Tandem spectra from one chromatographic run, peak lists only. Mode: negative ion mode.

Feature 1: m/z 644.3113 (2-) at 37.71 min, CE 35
635.6180=100 626.7192=47 571.0302=40 627.4548=20 578.9561=16 1013.6406=16 623.4942=9 1014.6863=9 442.6201=8 614.4495=8 636.4521=7 660.4667=7 456.9283=6 562.3471=5 628.3845=5

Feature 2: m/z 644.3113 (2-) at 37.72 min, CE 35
635.5032=100 636.1136=83 626.7825=44 570.8188=42 571.5003=27 627.4039=20 1013.4870=16 578.9568=15 623.5336=13 628.1361=12 1014.6956=10 579.9742=8 660.5187=8 442.4412=8 562.1489=7 914.6014=6

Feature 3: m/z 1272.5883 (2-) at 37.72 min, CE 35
1224.7737=100 1224.1460=70 1215.5715=30 1216.3268=20 1425.8389=7 1022.5106=7 1424.8195=6 1206.8846=5 1023.4734=5 1408.8180=4

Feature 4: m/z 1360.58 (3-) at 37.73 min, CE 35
1989.3933=100 1327.5713=66 1312.7942=48 1339.5656=36 1321.6313=31 1300.9880=22 1307.2234=17 1330.9286=16 1345.2026=11 1298.1328=11 1325.0190=11 1328.1842=10 1978.1263=8 1273.7498=8 1292.4519=8 1920.7303=7 1160.7930=7 1210.2190=7 1997.5134=6 1075.4233=6 1329.1361=6 1342.5742=6 1302.6064=5 1304.8264=5 1294.6217=5 1976.8990=5 1333.2908=5 1179.7120=5

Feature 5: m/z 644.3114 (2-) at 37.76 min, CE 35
635.6639=100 570.8365=41 626.7477=40 1013.6553=16 614.6553=16 627.6481=13 1014.5453=12 578.9692=9 623.5389=9 579.8658=8 562.1292=8 571.5536=7 914.3872=6 563.0783=6 357.1706=5 757.5100=5

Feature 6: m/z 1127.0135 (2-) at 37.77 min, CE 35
1078.3286=100 1069.4542=24 1150.4878=24 1005.6051=17 1070.1848=8 988.5787=7 1151.5714=6 880.5367=6 1029.3076=5

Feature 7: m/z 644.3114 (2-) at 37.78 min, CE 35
635.6636=100 626.8217=32 570.8206=25 627.4506=14 571.4883=13 636.4526=12 579.0954=11 1013.5611=8 442.3533=7 562.4892=5 628.2097=5 1015.5024=4

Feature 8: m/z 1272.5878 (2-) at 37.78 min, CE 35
1223.8688=100 1969.6398=67 1214.9816=17 1424.7570=9 1022.6119=8 1407.6566=7 1215.7488=6

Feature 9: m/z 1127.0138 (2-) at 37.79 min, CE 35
1078.1145=100 1069.3647=27 1150.6057=24 1005.6029=22 880.4426=8 988.6875=7 1275.5330=5 1167.5157=5

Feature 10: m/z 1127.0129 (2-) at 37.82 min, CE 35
1078.2988=100 1069.4625=21 1150.5286=18 1005.6047=17 1070.1633=7 880.5129=7 988.5630=7 1151.5697=5 1006.5571=4 1029.0266=4

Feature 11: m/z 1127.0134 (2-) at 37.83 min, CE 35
1078.0789=100 1069.3369=32 1150.5634=31 1005.6001=22 988.5920=9 880.5564=9 1167.6084=5 980.0667=4 1275.5161=4

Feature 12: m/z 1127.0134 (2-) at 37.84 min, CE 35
1078.7393=100 1078.0896=74 1069.4730=30 1005.6267=29 1150.5018=28 1070.2053=22 1151.5338=14 880.5503=10 1006.6345=9 1029.2529=8 980.2496=8 988.6217=6 1167.5994=6 1275.4858=5 1146.6345=4 859.5297=4

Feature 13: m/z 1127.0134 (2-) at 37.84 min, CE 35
1078.6255=100 1079.2368=55 1069.9998=39 1151.5853=16 1150.5015=16 1005.6371=15 1006.6307=14 1070.7776=10 880.4711=7 988.6753=6 1152.5168=5 881.5021=5 989.6464=5 1029.3978=5 1276.5214=5 980.4436=5

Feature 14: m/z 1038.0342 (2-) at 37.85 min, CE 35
1589.8217=100 1975.6910=54 1590.7997=49 923.5127=48 921.4102=32 468.3083=31 1134.6753=30 1492.8951=29 867.6927=23 1021.2429=20 1020.3933=17 1999.8446=17 924.5618=17 969.5681=16 1493.8053=14 916.3872=11 970.2512=11 1591.7566=10 1135.7161=10 868.3212=9 486.3304=9 800.4987=7 950.6721=7 964.3315=7 998.9039=7 1136.7131=6 1007.2920=6 912.9399=6

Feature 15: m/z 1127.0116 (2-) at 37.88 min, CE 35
1078.3234=100 1069.5952=29 1150.4568=18 1005.5911=16 880.4629=9 988.5232=7 1151.6334=6 1006.5762=6 1029.2605=5 980.2070=5 1167.5797=4

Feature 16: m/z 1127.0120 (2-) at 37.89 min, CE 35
1078.0952=100 1150.4934=26 1069.3977=22 1005.5610=18 880.5641=9 988.5055=8 1275.4868=4 859.5376=4

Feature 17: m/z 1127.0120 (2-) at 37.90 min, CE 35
1078.7142=100 1078.0955=73 1069.4869=38 1150.5270=28 1005.6639=27 1998.6067=18 1070.3397=18 1151.5923=14 880.4828=13 988.4885=11 1006.6549=9 1029.2504=7 1275.4583=6 980.2893=6 1167.6233=5 881.5244=5

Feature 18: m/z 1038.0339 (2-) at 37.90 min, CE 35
1589.7881=100 1590.7444=76 923.5267=56 1134.6125=46 1492.7716=41 468.3138=39 867.8909=36 1021.2860=35 921.2791=33 1493.8049=27 1020.5796=26 969.9056=20 924.6713=16 1135.7136=14 1968.9197=12 1591.8090=11 915.9973=10 973.0231=10 1735.7609=9 1007.8457=9 906.5681=8 912.7133=8 951.2423=8 486.4805=7 1091.7811=6 941.6631=6 746.4616=6 859.2454=6

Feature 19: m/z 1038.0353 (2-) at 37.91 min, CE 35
1589.7332=100 923.5212=45 1590.7706=39 1134.6277=38 1492.7340=37 867.5477=33 1020.5255=30 468.4185=28 969.6721=21 1021.2151=17 921.0981=16 924.5278=14 1493.8790=13 916.0234=11 950.7183=9 912.6123=9 1007.3395=9 611.4208=8 868.1805=7 1135.6781=6 972.6646=6 906.4172=5 800.6835=5 1735.8776=5 1572.7800=5 941.5870=5 1166.5342=5 1571.7941=4

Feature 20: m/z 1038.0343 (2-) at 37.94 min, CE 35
1589.7589=100 1590.7848=75 1020.6880=74 923.4960=61 1134.6506=57 468.3504=46 867.6694=40 1492.7279=37 921.3163=34 1493.7877=28 969.9038=27 924.6689=22 1135.6145=21 972.7483=16 916.0217=15 746.2281=13 1007.2788=12 908.0181=12 1021.7487=12 1591.7113=11 800.6837=11 916.7764=11 1572.9490=9 794.5214=9 469.3657=8 1736.0089=8 950.8616=7 906.2339=7

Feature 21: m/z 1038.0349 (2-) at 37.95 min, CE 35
1589.8022=100 923.4940=41 1020.6851=35 1590.8036=34 1492.8317=30 1134.6467=29 867.7334=24 921.1908=22 468.2987=22 969.5352=18 1987.5909=15 1493.9760=10 1735.9182=10 486.2963=8 950.5686=7 858.7408=7 916.2920=7 972.7457=7 340.2080=7 800.6461=5 1571.8899=5 1355.7109=5 941.5199=5 1135.7318=4 796.5250=4 973.9713=4 912.0460=4 794.6302=4

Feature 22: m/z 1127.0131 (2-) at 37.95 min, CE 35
1078.3781=100 1069.6914=35 1079.2417=20 1150.5120=19 1005.6475=15 1006.6416=9 1151.5294=7 988.5233=7 880.5358=7 1029.2522=6

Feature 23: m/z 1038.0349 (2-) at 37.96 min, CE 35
1589.7704=100 1590.7510=84 923.5342=56 867.7313=44 1134.5829=43 1591.6992=41 1492.8176=36 468.3318=35 924.6211=32 921.8296=28 969.9126=26 1021.2173=26 1135.5989=24 1020.4406=20 1493.7396=19 916.3837=16 921.1086=16 950.9280=15 972.8489=15 1494.6742=13 469.3249=12 922.9246=12 746.3455=11 907.6290=9 1735.9784=9 486.3529=9 1007.6029=9 1029.5392=8

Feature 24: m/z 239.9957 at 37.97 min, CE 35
159.9602=100

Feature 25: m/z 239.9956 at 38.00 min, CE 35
159.9742=100

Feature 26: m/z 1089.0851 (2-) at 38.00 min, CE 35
1074.3567=100 1059.8597=10 903.7643=9 1059.1584=9 1065.4642=9 1513.8770=7 888.9674=4 1515.0184=4

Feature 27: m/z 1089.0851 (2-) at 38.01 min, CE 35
1074.2104=100 1059.1992=18 1065.1727=10 1513.8419=9 903.6067=9 1610.8969=6 537.3390=5 888.5875=5

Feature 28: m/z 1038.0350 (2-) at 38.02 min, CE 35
1589.8490=100 1590.9036=42 1492.8334=40 923.4819=39 1020.8842=32 1134.4302=29 867.5121=25 1493.9360=24 969.7633=22 468.4023=19 1962.1747=18 868.1516=16 941.5818=16 921.2998=13 1735.7726=11 924.4830=11 915.9103=11 1007.4917=10 950.6722=9 973.0188=8 1019.8491=8 611.2006=7 340.3169=7 1336.5995=5 566.1282=5 1736.9187=5 323.3808=5 1355.6743=5

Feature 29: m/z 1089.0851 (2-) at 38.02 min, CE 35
1074.8579=100 1074.1116=69 1059.3763=21 1065.3718=9 1513.8361=9 903.6348=8 904.3784=8 1060.2000=7 537.3536=7 1514.8796=6 888.7937=6 1611.8466=5 1611.0087=5

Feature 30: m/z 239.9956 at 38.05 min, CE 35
159.9810=100

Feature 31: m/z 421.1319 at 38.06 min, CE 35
375.2026=100 255.1067=13

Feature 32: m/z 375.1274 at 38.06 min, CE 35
255.0906=100

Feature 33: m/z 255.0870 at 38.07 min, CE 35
212.0328=100 240.0864=19

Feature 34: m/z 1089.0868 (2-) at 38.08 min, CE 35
1074.3750=100 1059.3416=32 1914.6642=13 1065.3660=10 1075.1931=7 903.6715=7 1970.0116=7 1988.9885=6 1513.8784=5 930.4786=4

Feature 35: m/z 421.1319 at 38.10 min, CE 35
375.1832=100 255.1821=15

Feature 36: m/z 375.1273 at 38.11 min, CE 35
255.0951=100

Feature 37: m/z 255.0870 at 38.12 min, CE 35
212.0710=100 240.1721=22

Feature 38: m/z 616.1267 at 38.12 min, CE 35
240.2108=100 597.3809=92 523.8021=59 545.9521=27 570.6575=22 496.2646=22 495.0649=22 535.6839=21 267.3024=15 498.0178=13 580.3257=11 570.0297=10 527.4034=6 593.7867=5

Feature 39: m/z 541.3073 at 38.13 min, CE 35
412.3569=100 316.2745=47 281.2092=45 413.4233=32 495.0706=30 293.0612=30 275.2681=22 461.0567=9 410.4397=9 457.2444=7 249.0377=7 497.2599=7 272.2825=6 284.3045=6 440.5012=5 369.3570=4 255.0841=4

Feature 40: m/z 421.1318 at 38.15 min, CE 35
375.1893=100 255.0939=13

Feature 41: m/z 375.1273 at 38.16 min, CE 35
255.0850=100

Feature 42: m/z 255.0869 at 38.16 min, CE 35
212.0481=100 240.0013=20

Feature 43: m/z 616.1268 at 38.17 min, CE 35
597.1805=100 576.3925=99 240.2923=97 598.5753=95 607.0311=95 484.2235=77 513.3745=66 585.7490=64 532.8002=59 330.8782=47 496.4849=41 541.8937=38 512.5150=37 520.2617=29 429.4600=26 542.5318=25 579.7302=23 599.3530=18 433.4659=17

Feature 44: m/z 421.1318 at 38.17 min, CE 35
376.2740=100 256.1705=12 375.1739=6 255.1348=5

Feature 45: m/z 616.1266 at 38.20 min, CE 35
240.0861=100 598.1276=52 424.1698=25 520.4965=19 300.0642=14 255.0336=13 556.3973=12 570.4419=10 403.4343=10 255.9936=8 360.2733=5

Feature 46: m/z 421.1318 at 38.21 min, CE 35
376.2105=100 256.0648=12 375.2727=8 255.1289=5

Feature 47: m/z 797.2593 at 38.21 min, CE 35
420.2266=100 661.0224=57 779.5032=56 775.0991=50 735.8851=48 577.4602=46 516.7839=46 778.7128=45 692.5800=33 770.2719=23

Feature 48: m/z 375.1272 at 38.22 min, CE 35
256.1357=100 255.1663=57 241.1583=7

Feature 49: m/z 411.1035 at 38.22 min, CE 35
375.1696=100 255.1553=6

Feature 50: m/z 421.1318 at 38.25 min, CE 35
376.1191=100 256.2249=11

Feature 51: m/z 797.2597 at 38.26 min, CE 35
722.7919=100 440.0135=94 750.8050=52 651.4151=48 554.0567=35 699.4744=33 359.2017=29 668.6703=19

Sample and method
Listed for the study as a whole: food metagenome, blank sample
Mass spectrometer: LTQ-FT (Thermo Fisher Scientific)
Sample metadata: food: Liquid milk; organism: food metagenome
Dataset: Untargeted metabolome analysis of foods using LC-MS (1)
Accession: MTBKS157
